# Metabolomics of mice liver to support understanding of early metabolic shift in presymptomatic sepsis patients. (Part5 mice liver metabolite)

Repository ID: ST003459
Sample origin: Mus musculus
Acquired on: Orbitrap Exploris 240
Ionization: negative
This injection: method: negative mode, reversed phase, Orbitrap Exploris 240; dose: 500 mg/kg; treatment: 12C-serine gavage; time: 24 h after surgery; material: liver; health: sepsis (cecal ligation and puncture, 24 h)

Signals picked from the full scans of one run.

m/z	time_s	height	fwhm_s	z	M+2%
429.235	377	4.7e4	3	-	-
261.088	377	2.4e5	3	-	-
360.177	377	4.8e4	3	-	-
302.172	378	2.8e5	3	-	-
301.914	378	2.2e5	3	-	-
338.149	378	1.9e5	3	1	-
273.146	378	1.6e5	3	-	-
303.911	378	1.1e5	3	-	-
365.168	378	8.9e4	3	-	-
372.214	378	7.9e4	3	-	-
348.177	378	6.7e4	3	-	-
282.989	378	6.5e4	3	-	-
291.885	378	6.1e4	3	-	-
293.883	378	4.5e4	5	-	-
324.920	378	4.3e4	3	-	-
601.225	378	4.0e4	3	-	-
302.913	378	3.8e4	3	-	-
300.193	379	1.1e5	4	-	-
692.293	379	9.2e4	3	-	-
414.186	379	5.9e4	4	-	-
346.198	379	5.7e4	3	-	-
329.081	379	2.6e5	3	-	-
343.148	379	2.3e5	3	-	-
356.018	379	2.2e5	3	-	-
319.052	379	2.1e5	3	-	-
297.143	379	2.1e5	3	-	-
355.028	379	1.7e5	3	-	-
328.073	379	1.7e5	3	-	-
331.081	379	1.1e5	3	-	-
372.083	379	1.1e5	3	-	-
357.025	379	1.1e5	3	-	-
442.065	379	1.1e5	3	-	-
387.055	379	1.0e5	3	-	-
345.125	379	9.5e4	3	-	-
671.385	379	9.3e4	3	-	-
397.068	379	8.5e4	3	-	-
475.011	379	7.9e4	3	-	-
789.317	379	7.7e4	3	-	-
450.095	379	7.3e4	3	-	-
318.044	379	7.2e4	3	-	-
336.170	379	6.4e4	3	-	-
370.084	379	6.4e4	3	-	-
366.214	379	6.3e4	3	-	-
377.027	379	5.6e4	3	-	-
378.035	379	5.5e4	3	-	-
158.082	379	5.0e4	5	-	-
432.037	379	4.6e4	3	-	-
293.151	380	2.2e5	3	-	-
407.194	380	2.1e5	3	-	-
390.167	380	1.3e5	3	-	-
357.251	380	1.1e5	3	-	-
498.341	380	8.3e4	3	-	-
362.054	380	6.1e4	3	-	-
415.220	380	4.3e4	4	-	-
356.144	380	4.0e4	3	-	-
748.867	381	6.4e4	3	2	-
290.115	381	1.8e5	3	-	-
687.311	381	4.8e4	3	-	-
165.019	382	2.0e5	5	-	-
462.182	382	1.4e5	3	-	-
869.454	382	1.2e5	3	-	-
121.029	382	9.6e4	5	-	-
724.880	382	7.9e4	4	2	-
571.799	382	7.3e4	3	-	-
472.278	382	6.1e4	3	-	-
910.465	382	6.0e4	3	-	-
505.192	382	5.5e4	3	-	-
733.833	382	4.8e4	3	-	-
582.326	383	1.5e5	3	1	-
408.062	383	9.0e4	2	-	-
471.189	383	8.1e4	3	-	-
308.864	383	6.2e4	59	-	-
398.034	383	5.4e4	3	-	-
822.858	383	4.0e4	3	-	-
327.135	383	1.4e5	3	-	-
630.289	383	1.4e5	3	-	-
364.188	383	1.3e5	3	-	-
331.141	383	1.0e5	3	-	-
271.929	383	4.4e4	76	-	-
138.907	384	1.4e5	72	-	-
193.877	384	1.3e5	59	-	-
808.477	384	7.5e4	3	2	-
401.204	384	5.9e4	3	-	-
948.954	384	4.5e4	3	-	-
151.884	384	4.4e4	57	-	-
149.887	385	1.2e5	60	-	-
243.890	385	7.0e4	31	-	-
372.214	385	6.0e4	3	-	-
234.924	385	5.0e4	21	-	-
152.978	385	5.0e4	75	-	-
727.866	385	4.1e4	3	-	-
277.123	385	1.7e5	3	-	-
313.100	385	1.2e5	3	-	-
699.405	385	1.1e5	2	-	-
385.246	385	1.0e5	3	-	-
300.193	385	8.1e4	3	-	-
647.327	385	6.9e4	4	-	-
418.124	385	6.5e4	2	-	-
414.186	385	5.5e4	3	-	-
784.379	386	1.1e5	3	2	-
834.484	386	8.0e4	3	-	-
537.242	386	6.7e4	3	2	-
832.471	386	6.6e4	3	-	-
275.023	386	4.7e4	3	-	-
428.044	387	9.6e4	3	-	-
407.144	387	9.2e4	3	-	-
134.061	387	8.4e4	3	-	-
267.947	387	7.9e4	3	-	-
390.170	387	7.2e4	3	-	-
277.976	387	6.2e4	3	-	-
393.076	387	5.5e4	3	-	-
331.036	387	1.7e5	2	-	-
438.073	387	9.5e4	3	-	-
158.082	387	8.2e4	3	-	-
882.458	387	4.2e4	3	2	-
444.196	388	2.9e5	3	-	-
268.096	388	1.8e5	3	-	-
213.964	388	1.4e5	4	-	-
332.125	388	8.3e4	3	-	-
366.180	388	4.1e4	4	-	-
702.369	389	7.3e4	3	-	-
314.209	389	6.4e4	3	-	-
390.134	389	6.4e4	3	-	-
504.127	389	5.2e4	3	-	-
348.159	389	4.8e4	4	-	-
504.210	389	4.4e4	3	-	-
388.094	389	2.9e5	3	-	-
378.065	389	1.7e5	3	-	-
357.214	389	1.4e5	3	-	-
163.929	389	8.0e4	104	-	-
269.975	389	4.1e4	3	-	-
582.276	390	2.8e5	3	-	-
531.279	390	1.2e5	3	1	-
456.294	390	1.2e5	3	-	-
398.018	390	9.9e4	3	-	-
332.165	390	6.9e4	4	-	-
375.170	390	6.8e4	3	-	-
375.121	391	2.6e5	3	-	-
396.022	391	2.6e5	3	-	-
754.448	391	9.4e4	3	-	-
504.260	391	9.3e4	3	-	-
271.166	391	8.6e4	3	-	-
626.389	391	2.7e5	3	1	-
525.276	391	2.6e5	3	-	-
377.133	391	2.3e5	3	-	-
499.239	391	1.6e5	5	1	-
388.005	391	1.6e5	3	-	-
331.128	391	1.4e5	3	-	-
307.130	391	1.2e5	3	-	-
390.002	391	1.0e5	3	-	-
614.316	391	9.6e4	3	-	-
151.040	391	9.6e4	3	-	-
365.065	391	9.1e4	3	-	-
421.223	391	9.0e4	5	-	-
399.115	391	8.7e4	3	-	-
318.110	391	6.4e4	3	-	-
257.049	391	6.0e4	3	-	-
671.343	391	5.7e4	3	2	-
362.057	391	5.5e4	2	-	-
448.241	391	4.7e4	5	-	-
363.065	392	1.6e5	3	-	-
389.013	392	1.3e5	3	-	-
865.910	392	1.1e5	3	2	-
353.036	392	1.1e5	3	-	-
431.053	392	5.9e4	3	-	-
391.009	392	5.6e4	3	-	-
508.996	392	5.3e4	3	-	-
625.231	392	4.5e4	3	-	-
471.208	392	4.0e4	7	-	-
489.236	393	2.4e5	3	1	-
358.198	393	2.2e5	3	-	-
709.877	393	1.0e5	3	2	-
598.234	393	7.8e4	3	-	-
655.416	393	6.8e4	2	-	-
478.181	393	6.7e4	5	-	-
520.219	393	6.1e4	3	-	-
785.898	393	6.1e4	2	2	-
331.939	393	5.5e4	3	-	-
137.024	393	5.1e4	3	-	-
440.035	393	4.7e4	3	-	-
419.197	393	3.0e5	3	-	-
343.198	393	2.8e5	3	-	-
385.246	393	1.8e5	5	1	-
533.190	393	1.1e5	2	-	-
780.918	393	1.0e5	3	2	-
485.223	393	9.1e4	3	-	-
535.203	393	6.8e4	3	-	-
645.347	393	6.4e4	3	-	-
415.155	393	5.3e4	3	-	-
577.249	393	5.2e4	3	-	-
779.388	394	2.0e5	3	2	-
600.287	394	8.1e4	3	-	-
330.204	395	1.8e5	3	-	-
521.181	395	1.5e5	3	-	-
710.335	395	1.3e5	3	1	-
444.196	395	1.1e5	3	-	-
632.318	395	1.1e5	3	-	-
642.347	395	1.1e5	3	-	-
472.278	395	9.7e4	3	-	-
659.338	395	8.6e4	3	-	-
